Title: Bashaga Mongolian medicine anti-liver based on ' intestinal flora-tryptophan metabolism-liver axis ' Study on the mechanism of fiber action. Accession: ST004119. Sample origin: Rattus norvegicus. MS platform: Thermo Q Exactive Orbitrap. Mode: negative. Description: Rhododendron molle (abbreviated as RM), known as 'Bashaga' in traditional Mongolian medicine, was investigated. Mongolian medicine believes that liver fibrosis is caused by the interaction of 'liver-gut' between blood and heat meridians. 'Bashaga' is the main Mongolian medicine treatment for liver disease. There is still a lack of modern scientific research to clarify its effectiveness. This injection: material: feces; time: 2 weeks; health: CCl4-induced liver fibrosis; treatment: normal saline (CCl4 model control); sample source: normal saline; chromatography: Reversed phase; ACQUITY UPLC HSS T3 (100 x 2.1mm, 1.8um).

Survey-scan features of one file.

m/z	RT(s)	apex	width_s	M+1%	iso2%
469.2958	359	1.2e5	9	-	-
421.1903	359	9.6e4	17	-	-
474.2623	359	4.8e4	20	-	-
527.3041	359	3.5e4	22	-	-
383.1896	359	2.7e4	11	-	-
117.0180	359	2.5e4	54	-	-
655.4414	359	2.5e4	17	-	-
618.3045	359	2.2e4	11	-	-
211.9460	359	1.9e4	28	-	-
596.3227	361	4.4e5	15	40	9
523.3096	361	2.0e5	11	31	-
440.2683	361	7.7e4	9	-	-
283.1915	361	4.9e4	15	-	-
233.9302	361	2.2e4	24	-	-
311.2228	363	4.2e5	15	20	-
305.1757	363	2.1e5	7	-	-
154.0625	363	1.1e5	11	-	-
506.2498	363	9.0e4	9	-	-
457.2963	363	7.7e4	20	-	-
249.1130	363	6.3e4	9	-	-
381.2321	363	5.1e4	9	-	-
423.2752	363	5.0e4	35	-	-
131.0702	363	3.3e4	33	-	-
243.7549	363	3.2e4	46	-	-
241.9110	363	3.0e4	13	-	-
299.8241	363	2.9e4	20	-	-
479.3741	363	2.8e4	20	-	-
407.1891	363	2.4e4	9	-	-
379.2490	363	2.0e4	9	-	-
130.0398	363	1.9e4	22	-	-
387.2540	365	4.7e5	9	24	-
433.2593	365	3.2e5	9	28	-
533.1843	365	1.4e5	9	-	-
475.3435	365	1.4e5	17	32	-
562.3148	365	7.7e4	9	-	-
339.2539	365	3.6e4	7	-	-
218.8679	365	2.7e4	11	-	-
326.9033	365	2.5e4	28	-	-
469.3164	365	2.3e4	13	-	-
288.1218	365	2.3e4	30	-	-
225.0553	365	2.1e4	33	-	-
538.2924	365	2.1e4	11	-	-
491.3379	368	9.2e4	17	25	-
445.2959	368	8.0e4	11	-	-
377.2098	368	5.8e4	9	-	-
478.3249	368	2.2e4	11	-	-
569.3133	368	2.1e4	13	-	-
231.9432	368	2.1e4	35	-	-
363.8760	368	2.0e4	35	-	-
447.3115	370	1.9e5	13	27	-
511.3039	370	1.9e5	35	31	-
388.3067	370	1.6e5	13	16	-
295.1550	370	1.3e5	9	-	-
459.3119	370	1.3e5	15	32	-
405.1952	370	1.3e5	11	-	-
621.4005	370	1.1e5	9	-	-
433.3320	370	8.3e4	7	-	-
539.3588	370	4.6e4	72	-	-
180.8302	370	4.4e4	54	-	-
265.2173	370	3.8e4	17	-	-
413.1631	370	3.2e4	13	-	-
159.8590	370	2.9e4	33	-	-
259.8775	370	2.5e4	11	-	-
325.2019	370	2.5e4	11	-	-
393.2651	370	1.9e4	17	-	-
215.1648	372	1.5e5	11	-	-
191.1069	372	7.1e4	41	-	-
331.1915	372	6.4e4	11	-	-
533.2575	372	6.2e4	9	-	-
639.4471	372	5.8e4	28	-	-
408.2515	372	5.4e4	11	-	-
479.3380	372	4.2e4	22	-	-
275.9059	372	3.4e4	37	-	-
185.9254	372	2.5e4	46	-	-
455.3167	374	2.4e5	9	-	-
249.1494	374	2.0e5	6	-	-
455.2473	374	1.6e5	11	-	-
467.2472	374	8.4e4	9	-	-
484.3022	374	7.9e4	9	-	-
457.2575	374	7.5e4	13	-	-
341.2695	374	3.9e4	15	-	-
801.3739	374	3.0e4	9	-	-
113.0231	374	3.0e4	50	-	-
525.3199	376	2.7e5	9	23	-
603.2622	376	1.7e5	13	36	-
435.2752	376	1.3e5	17	-	-
403.2490	376	1.2e5	15	-	-
618.1734	376	1.1e5	15	-	-
477.3585	376	1.1e5	11	-	-
537.3251	376	9.5e4	13	-	-
345.2101	376	9.2e4	11	-	-
489.1945	376	8.9e4	13	-	-
488.3459	376	7.0e4	13	-	-
620.2513	376	4.9e4	9	-	-
307.1915	376	3.5e4	13	-	-
148.9417	376	2.7e4	22	-	-
515.7737	376	2.5e4	26	-	-
535.2396	376	2.0e4	13	-	-
208.0768	379	9.0e4	28	-	-
171.0657	379	2.7e4	24	-	-
173.9252	379	2.4e4	15	-	-
505.3537	381	3.4e5	9	31	-
383.3278	381	2.1e5	9	-	-
207.9305	381	1.8e5	22	-	-
197.8890	381	1.6e5	69	-	-
538.3144	381	1.2e5	17	36	-
153.8989	381	1.1e5	37	-	-
620.1910	381	1.1e5	13	43	102
136.9086	381	1.1e5	54	-	-
584.2128	381	1.0e5	9	31	42
759.4320	381	9.5e4	9	-	-
482.2526	381	6.3e4	9	-	-
196.9257	381	5.8e4	46	-	-
252.9160	381	5.8e4	22	-	-
449.2904	381	4.4e4	26	-	-
145.9406	381	4.2e4	33	-	-
248.9215	381	4.0e4	17	-	-
362.7142	381	2.9e4	46	-	-
116.9290	381	2.8e4	17	-	-
178.9226	381	2.7e4	20	-	-
170.8699	381	2.7e4	54	-	-
235.9257	383	2.5e5	85	-	-
455.2803	383	8.9e4	13	-	-
320.8862	383	7.7e4	95	-	-
497.2942	383	7.6e4	24	43	-
377.2001	383	5.2e4	13	-	-
539.2685	383	4.2e4	9	-	-
192.9281	383	4.1e4	52	-	-
241.8859	383	3.1e4	46	-	-
309.8569	383	2.8e4	20	-	-
637.4313	383	2.5e4	13	-	-
640.4503	383	2.4e4	39	-	-
188.9411	383	2.4e4	15	-	-
130.9425	383	2.4e4	17	-	-
163.9125	383	2.3e4	15	-	-
391.2160	385	3.3e5	11	20	-
641.4630	385	2.2e5	28	37	7
240.9017	385	1.1e5	83	-	-
445.2960	385	8.5e4	11	42	-
125.8720	385	8.3e4	22	-	-
425.2909	385	6.3e4	30	-	-
215.8679	385	5.7e4	35	-	-
441.3007	385	4.6e4	9	-	-
543.2580	385	4.1e4	11	-	-
241.9109	385	4.0e4	13	-	-
232.8583	385	3.6e4	17	-	-
733.4289	385	3.3e4	26	-	-
234.8555	385	2.8e4	37	-	-
315.8253	385	1.8e4	22	-	-
324.8460	387	4.4e5	39	-	-
207.9180	387	4.4e5	78	-	-
506.2499	387	4.3e5	11	23	-
103.9189	387	3.5e5	67	-	-
239.9033	387	3.3e5	67	-	-
149.9120	387	3.0e5	67	-	-
493.3536	387	2.1e5	11	35	-
193.9100	387	1.8e5	43	-	-
537.2891	387	1.6e5	11	29	-
104.9267	387	1.5e5	59	-	-
877.5313	387	1.5e5	7	46	-
212.8840	387	1.5e5	113	-	-
371.1898	387	1.5e5	13	-	-
334.8633	387	1.5e5	15	-	-
297.8271	387	1.4e5	30	-	-
684.1168	387	1.4e5	11	-	-
482.7891	387	1.3e5	15	-	-
554.7184	387	1.3e5	15	-	-
424.7834	387	1.3e5	11	-	-
262.8582	387	1.3e5	48	-	-
353.8486	387	1.2e5	28	-	-
180.8987	387	1.2e5	56	-	-
342.8440	387	1.2e5	26	-	-
325.8542	387	1.1e5	43	-	-
352.8534	387	1.1e5	46	-	-
349.8669	387	1.0e5	22	-	-
555.1769	387	1.0e5	11	-	-
408.7887	387	9.9e4	15	-	-
314.8174	387	9.8e4	22	-	-
498.7837	387	9.2e4	20	-	-
249.8486	387	8.3e4	67	-	-
544.2653	387	8.0e4	7	-	-
305.8606	387	7.7e4	22	-	-
341.8362	387	7.7e4	13	-	-
278.8532	387	7.0e4	20	-	-
241.2164	387	6.9e4	17	-	-
326.8300	387	6.9e4	22	-	-
322.8506	387	6.6e4	15	-	-
370.8390	387	6.4e4	24	-	-
127.8690	387	5.9e4	20	-	-
584.1918	387	5.7e4	17	-	-
427.2845	387	5.5e4	11	-	-
479.3746	387	5.4e4	11	-	-
296.8512	387	5.2e4	20	-	-
685.3638	387	5.2e4	7	-	-
263.8661	387	5.0e4	20	-	-
476.7757	387	5.0e4	9	-	-
217.8651	387	4.9e4	11	-	-
492.7710	387	4.6e4	37	-	-
279.8609	387	4.5e4	15	-	-
197.9096	387	4.4e4	15	-	-
